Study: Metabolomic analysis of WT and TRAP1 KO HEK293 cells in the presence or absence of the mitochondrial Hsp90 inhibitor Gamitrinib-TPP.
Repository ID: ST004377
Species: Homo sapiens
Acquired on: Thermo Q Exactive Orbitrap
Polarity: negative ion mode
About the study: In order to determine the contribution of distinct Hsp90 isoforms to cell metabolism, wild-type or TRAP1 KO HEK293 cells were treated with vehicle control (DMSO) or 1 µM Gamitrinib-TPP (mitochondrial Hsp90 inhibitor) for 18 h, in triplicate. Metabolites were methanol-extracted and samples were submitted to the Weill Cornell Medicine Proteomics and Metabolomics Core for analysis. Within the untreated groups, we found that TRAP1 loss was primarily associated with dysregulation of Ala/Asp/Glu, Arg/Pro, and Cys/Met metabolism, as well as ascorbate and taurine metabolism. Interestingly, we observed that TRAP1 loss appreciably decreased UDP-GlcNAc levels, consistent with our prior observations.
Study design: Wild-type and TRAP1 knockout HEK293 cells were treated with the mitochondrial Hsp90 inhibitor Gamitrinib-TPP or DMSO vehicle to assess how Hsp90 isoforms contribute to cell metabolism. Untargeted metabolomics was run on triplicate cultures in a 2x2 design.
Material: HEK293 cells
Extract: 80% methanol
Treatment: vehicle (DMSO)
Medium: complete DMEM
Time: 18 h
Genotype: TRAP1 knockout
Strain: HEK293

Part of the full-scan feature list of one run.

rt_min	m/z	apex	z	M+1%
11.35	116.929	6.3e4	-	-
11.35	200.023	5.1e4	-	-
11.35	206.075	4.1e4	-	-
11.35	158.989	3.7e4	-	-
11.35	219.051	3.5e4	-	-
11.35	182.046	2.9e4	-	-
11.35	144.981	2.8e4	-	-
11.35	323.109	2.8e4	-	-
11.35	116.935	2.7e4	-	-
11.35	236.953	2.5e4	-	-
11.37	299.025	1.5e5	-	-
11.37	114.936	6.1e4	-	-
11.37	116.043	5.6e4	-	-
11.37	300.039	4.7e4	-	-
11.37	173.057	4.1e4	-	-
11.37	419.144	3.2e4	-	-
11.37	133.052	3.2e4	-	-
11.37	123.902	3.1e4	-	-
11.37	120.032	3.1e4	-	-
11.37	222.098	3.0e4	-	-
11.37	299.100	2.9e4	-	-
11.37	321.063	2.6e4	-	-
11.37	200.057	2.6e4	-	-
11.37	136.051	2.5e4	-	-
11.39	511.125	2.3e5	1	19
11.39	302.045	4.6e4	-	-
11.39	139.040	4.5e4	-	-
11.39	169.087	4.4e4	-	-
11.39	256.992	3.9e4	-	-
11.39	298.028	3.8e4	-	-
11.39	84.009	3.4e4	-	-
11.39	111.045	3.2e4	-	-
11.39	205.035	2.7e4	-	-
11.41	78.959	2.8e5	-	-
11.41	126.020	1.4e5	-	-
11.41	338.067	1.2e5	-	-
11.41	635.148	1.1e5	-	-
11.41	401.130	1.1e5	-	-
11.41	344.033	8.1e4	-	-
11.41	151.061	5.0e4	-	-
11.41	95.980	4.2e4	-	-
11.41	337.083	3.4e4	-	-
11.41	183.103	3.2e4	-	-
11.41	331.073	2.9e4	-	-
11.41	403.098	2.9e4	-	-
11.41	174.947	2.6e4	-	-
11.43	613.166	2.4e5	1	29
11.43	76.521	1.9e5	-	-
11.43	694.200	1.1e5	-	-
11.43	178.973	1.0e5	-	-
11.43	341.109	7.7e4	-	-
11.43	855.292	7.5e4	1	40
11.43	183.006	4.4e4	-	-
11.43	340.056	3.6e4	-	-
11.43	133.992	3.5e4	-	-
11.43	521.134	3.3e4	-	-
11.43	167.046	3.2e4	-	-
11.45	324.083	2.8e5	1	13
11.45	122.985	2.1e5	-	-
11.45	608.215	1.6e5	-	-
11.45	242.985	1.5e5	-	-
11.45	135.045	1.2e5	-	-
11.45	243.077	9.8e4	-	-
11.45	818.223	7.7e4	-	-
11.45	507.149	7.4e4	-	-
11.45	401.102	6.2e4	-	-
11.45	154.015	6.1e4	-	-
11.45	877.274	5.7e4	-	-
11.45	280.036	5.6e4	-	-
11.45	254.078	5.6e4	-	-
11.45	330.054	4.8e4	-	-
11.45	690.224	4.6e4	-	-
11.45	151.051	3.8e4	-	-
11.45	312.823	2.9e4	-	-
11.45	115.007	2.4e4	-	-
11.47	243.098	1.5e5	-	-
11.47	672.215	1.4e5	1	27
11.47	225.065	1.0e5	-	-
11.47	320.056	8.0e4	-	-
11.47	337.094	6.3e4	-	-
11.47	169.040	6.2e4	-	-
11.47	143.021	5.2e4	-	-
11.47	244.059	5.0e4	-	-
11.47	128.072	4.1e4	-	-
11.47	131.091	4.0e4	-	-
11.47	229.060	3.2e4	-	-
11.47	166.054	3.2e4	-	-
11.49	796.241	1.3e5	1	30
11.49	979.316	5.6e4	-	-
11.49	189.041	4.2e4	-	-
11.49	146.032	3.9e4	-	-
11.49	233.155	3.7e4	-	-
11.49	142.996	3.7e4	-	-
11.49	250.093	3.2e4	-	-
11.49	216.013	3.2e4	-	-
11.51	534.160	9.4e4	-	-
11.51	171.139	7.3e4	-	-
11.51	135.020	6.0e4	-	-
11.51	383.131	3.5e4	-	-
11.53	157.087	1.4e5	-	-
11.53	131.071	7.9e4	-	-
11.53	229.067	7.9e4	-	-
11.53	819.275	7.1e4	-	-
11.53	307.061	6.7e4	-	-
11.53	695.253	6.7e4	-	-
11.53	841.261	6.5e4	-	-
11.53	307.034	4.2e4	-	-
11.53	156.012	3.1e4	-	-
11.53	334.126	2.9e4	-	-
11.55	127.040	1.4e5	-	-
11.55	100.040	5.1e4	-	-
11.55	244.001	4.8e4	-	-
11.55	291.028	4.3e4	-	-
11.55	97.030	4.3e4	-	-
11.57	351.094	1.6e5	-	-
11.57	140.036	1.4e5	-	-
11.57	196.029	1.0e5	-	-
11.57	475.111	9.3e4	-	-
11.57	658.183	9.2e4	-	-
11.57	343.995	5.9e4	-	-
11.57	152.047	3.9e4	-	-
11.59	182.989	1.4e5	-	-
11.59	101.061	1.4e5	-	-
11.59	488.162	8.5e4	-	-
11.59	128.039	7.2e4	-	-
11.59	294.103	6.9e4	-	-
11.59	842.313	5.8e4	-	-
11.59	148.047	5.0e4	-	-
11.59	218.049	4.3e4	-	-
11.59	680.169	3.3e4	-	-
11.61	193.035	1.2e5	-	-
11.61	593.147	1.1e5	-	-
11.61	128.030	8.4e4	-	-
11.61	155.010	6.5e4	-	-
11.61	244.014	4.8e4	-	-
11.61	864.295	4.7e4	-	-
11.61	301.080	3.5e4	-	-
11.61	365.088	2.4e4	-	-
11.63	659.237	2.1e5	1	26
11.63	286.075	8.5e4	-	-
11.63	317.085	7.6e4	-	-
11.63	497.093	6.8e4	-	-
11.63	850.265	6.6e4	-	-
11.63	136.016	5.0e4	-	-
11.63	356.104	4.7e4	-	-
11.65	476.165	2.6e5	1	21
11.65	283.264	1.9e5	-	-
11.65	681.222	1.5e5	1	15
11.65	286.047	7.9e4	-	-
11.65	167.108	7.7e4	-	-
11.65	652.198	6.8e4	-	-
11.65	390.034	5.2e4	-	-
11.65	82.030	4.8e4	-	-
11.65	201.981	4.3e4	-	-
11.65	776.223	2.6e4	-	-
11.65	639.171	2.3e4	-	-
11.67	136.991	2.2e5	-	-
11.67	331.055	1.9e5	-	-
11.67	244.023	1.3e5	-	-
11.67	441.099	6.9e4	-	-
11.67	206.001	5.8e4	-	-
11.67	131.986	5.4e4	-	-
11.67	202.072	5.4e4	-	-
11.67	144.067	5.2e4	-	-
11.67	828.280	5.0e4	-	-
11.67	484.116	4.8e4	-	-
11.67	573.130	2.7e4	-	-
11.67	137.987	2.5e4	-	-
11.68	455.096	2.9e5	1	17
11.68	498.147	2.5e5	1	24
11.68	149.053	1.4e5	-	-
11.68	129.092	8.6e4	-	-
11.68	183.971	7.9e4	-	-
11.68	245.971	7.3e4	-	-
11.68	364.038	7.1e4	-	-
11.68	184.002	6.5e4	-	-
11.68	141.092	6.4e4	-	-
11.68	129.033	5.9e4	-	-
11.68	141.056	5.7e4	-	-
11.68	152.002	5.4e4	-	-
11.68	468.011	5.1e4	-	-
11.68	506.097	4.8e4	-	-
11.68	79.956	3.8e4	-	-
11.68	645.205	2.8e4	-	-
11.68	250.020	2.7e4	-	-
11.70	146.056	2.8e5	-	-
11.70	146.032	2.4e5	-	-
11.70	204.005	1.6e5	-	-
11.70	638.167	1.6e5	-	-
11.70	667.188	1.1e5	-	-
11.70	520.129	9.6e4	-	-
11.70	470.129	6.6e4	-	-
11.70	821.241	6.1e4	-	-
11.70	71.014	4.9e4	-	-
11.70	151.061	4.6e4	-	-
11.70	416.141	4.5e4	-	-
11.72	132.023	1.2e5	-	-
11.72	477.077	9.8e4	-	-
11.72	256.236	5.7e4	-	-
11.72	325.184	5.4e4	-	-
11.72	221.067	4.3e4	-	-
11.72	136.007	4.2e4	-	-
11.74	294.083	1.7e5	-	-
11.74	114.056	1.6e5	-	-
11.74	135.045	1.4e5	-	-
11.74	397.988	1.4e5	-	-
11.74	245.078	1.2e5	-	-
11.74	229.083	8.8e4	-	-
11.74	353.037	7.3e4	-	-
11.74	272.054	6.4e4	-	-
11.74	113.061	5.2e4	-	-
11.74	71.517	4.1e4	-	-
11.74	265.148	3.6e4	-	-
11.76	220.028	1.2e5	-	-
11.76	359.045	8.2e4	-	-
11.76	123.056	5.8e4	-	-
11.76	202.018	4.1e4	-	-
11.76	363.098	3.8e4	-	-
11.76	165.041	3.6e4	-	-
11.76	144.042	3.6e4	-	-
11.76	148.015	3.4e4	-	-
11.76	689.173	3.0e4	-	-
11.76	169.087	3.0e4	-	-
11.78	160.062	2.9e5	-	-
11.78	368.063	7.3e4	-	-
11.78	279.083	5.6e4	-	-
11.78	484.131	5.5e4	-	-
11.78	185.057	4.5e4	-	-
11.78	258.038	4.1e4	-	-
11.78	149.061	3.5e4	-	-
11.78	129.970	3.4e4	-	-
11.78	142.026	2.9e4	-	-
11.78	117.031	2.8e4	-	-
11.78	122.033	2.7e4	-	-
11.80	267.072	1.2e5	-	-
11.80	257.078	1.2e5	-	-
11.80	145.014	6.1e4	-	-
11.80	460.026	4.8e4	-	-
11.80	95.980	3.4e4	-	-
11.80	186.041	3.3e4	-	-
11.80	280.020	2.6e4	-	-
11.82	165.019	2.1e5	-	-
11.82	275.089	2.0e5	1	14
11.82	131.990	1.8e5	-	-
11.82	250.031	1.2e5	-	-
11.82	95.976	1.2e5	-	-
11.82	441.080	5.5e4	-	-
11.82	317.039	5.4e4	-	-
11.82	269.941	4.9e4	-	-
11.82	506.114	4.5e4	-	-
11.82	225.987	3.6e4	-	-
11.82	766.119	3.0e4	-	-
11.82	103.004	2.9e4	-	-
11.82	185.118	2.6e4	-	-
11.82	204.034	2.4e4	-	-
11.84	315.096	2.1e5	-	-
11.84	323.047	1.3e5	-	-
11.84	132.040	8.8e4	-	-
11.84	241.012	4.9e4	-	-
11.84	119.025	3.9e4	-	-
11.84	259.057	3.7e4	-	-
11.84	97.030	3.6e4	-	-
11.84	456.085	3.5e4	-	-
11.84	329.030	3.5e4	-	-
11.84	136.052	2.6e4	-	-
11.84	124.052	2.4e4	-	-
11.84	433.097	2.3e4	-	-
11.86	83.025	3.1e5	-	-
11.86	382.550	2.4e5	-	-
11.86	132.037	2.3e5	-	-
11.86	131.991	2.0e5	-	-
11.86	189.989	1.1e5	-	-
11.86	155.072	8.8e4	-	-
11.86	216.013	3.9e4	-	-
11.86	337.078	3.6e4	-	-
11.86	120.032	3.3e4	-	-
11.86	98.044	3.1e4	-	-
11.86	217.008	2.5e4	-	-
11.89	71.014	1.2e5	-	-
11.89	150.002	7.9e4	-	-
11.89	345.029	6.7e4	-	-
11.89	152.047	3.8e4	-	-
11.89	265.068	3.6e4	-	-
11.89	397.099	3.5e4	-	-
11.91	154.012	2.1e5	-	-
11.91	331.014	9.0e4	-	-
11.91	195.906	6.2e4	-	-
11.91	303.024	5.6e4	-	-
11.91	450.173	3.3e4	-	-
11.91	215.056	2.8e4	-	-
11.91	287.987	2.7e4	-	-
11.91	138.988	2.7e4	-	-
11.91	158.127	2.7e4	-	-
11.93	270.102	1.4e5	-	-
11.93	309.032	1.2e5	-	-
11.93	266.005	1.0e5	-	-
11.93	383.052	7.2e4	-	-
11.93	326.109	3.8e4	-	-
11.93	230.007	3.7e4	-	-
11.93	248.973	3.3e4	-	-
11.93	185.155	2.8e4	-	-
11.93	93.029	2.4e4	-	-
11.95	188.963	2.2e5	-	-
11.95	383.973	1.8e5	-	-
11.95	132.071	1.6e5	-	-
11.95	173.045	1.4e5	-	-
11.95	124.992	6.2e4	-	-
11.95	211.971	5.3e4	-	-
11.95	390.071	4.5e4	-	-
11.95	191.986	4.3e4	-	-
11.95	182.046	3.8e4	-	-
11.97	318.018	1.2e5	-	-
11.97	251.989	9.4e4	-	-
11.97	312.094	7.7e4	-	-
11.97	132.041	6.6e4	-	-
11.97	272.883	5.3e4	-	-
11.97	155.008	4.0e4	-	-
11.97	406.086	3.5e4	-	-
11.99	157.051	1.1e5	-	-
11.99	179.048	9.6e4	-	-
11.99	307.151	8.4e4	-	-
11.99	189.054	6.6e4	-	-
11.99	311.169	5.2e4	-	-
11.99	244.983	4.8e4	-	-
11.99	155.035	4.1e4	-	-
11.99	247.039	3.3e4	-	-
12.01	144.067	3.1e5	-	-
12.01	243.062	2.9e5	-	-
12.01	266.940	1.5e5	-	-
12.01	247.094	1.1e5	-	-
12.01	115.051	6.7e4	-	-
12.01	362.022	6.2e4	-	-
12.01	99.045	6.2e4	-	-
12.01	175.047	5.2e4	-	-
12.01	439.999	5.1e4	-	-
12.01	151.051	4.4e4	-	-
12.01	155.009	4.1e4	-	-
12.01	278.981	3.9e4	-	-
12.03	154.947	1.8e5	-	-
12.03	291.049	1.6e5	-	-
12.03	217.083	1.5e5	-	-
12.03	144.030	1.4e5	-	-
12.03	239.094	8.4e4	-	-
12.03	210.038	7.0e4	-	-
12.03	159.030	6.9e4	-	-
12.03	355.041	5.3e4	-	-
12.03	274.992	4.4e4	-	-
12.03	428.068	3.1e4	-	-
12.03	258.982	3.1e4	-	-
12.03	270.060	3.0e4	-	-
12.03	166.053	2.6e4	-	-
12.05	162.041	1.6e5	-	-
12.05	192.988	9.1e4	-	-
12.05	277.033	6.8e4	-	-
12.05	219.034	6.7e4	-	-
12.05	269.089	5.8e4	-	-
12.05	292.042	4.2e4	-	-
12.05	332.034	4.1e4	-	-
12.05	165.041	3.8e4	-	-
12.05	382.052	3.6e4	-	-
12.05	154.995	3.5e4	-	-
12.05	328.925	3.2e4	-	-
12.05	76.970	2.9e4	-	-
12.05	207.051	2.6e4	-	-
12.07	361.007	2.8e5	1	13
12.07	242.052	1.9e5	-	-
12.07	282.034	1.6e5	-	-
12.07	125.025	9.4e4	-	-
12.07	360.011	8.7e4	-	-
12.07	366.109	8.4e4	-	-
12.07	490.111	7.6e4	-	-
12.07	106.041	7.6e4	-	-
12.07	212.929	6.2e4	-	-
12.07	321.080	6.2e4	-	-
12.07	526.128	5.7e4	-	-
12.07	463.094	5.6e4	-	-
12.07	194.046	5.5e4	-	-
12.07	293.010	4.8e4	-	-
12.07	213.017	4.4e4	-	-
12.07	284.099	4.1e4	-	-
12.07	198.976	4.0e4	-	-
12.07	349.162	3.9e4	-	-
12.07	219.087	3.6e4	-	-
12.07	111.031	3.2e4	-	-
12.09	300.049	2.2e5	-	-
12.09	175.061	1.6e5	-	-
12.09	222.062	1.5e5	-	-
12.09	246.981	1.2e5	-	-
12.09	191.056	1.1e5	-	-
12.09	110.036	8.8e4	-	-
12.09	135.030	8.3e4	-	-
12.09	233.978	7.7e4	-	-
12.09	365.033	5.5e4	-	-
12.09	174.992	4.7e4	-	-
12.09	387.027	4.6e4	-	-
12.09	343.062	4.6e4	-	-
12.09	368.109	4.2e4	-	-
12.09	180.030	4.1e4	-	-
12.09	262.955	3.9e4	-	-
12.09	128.072	2.8e4	-	-
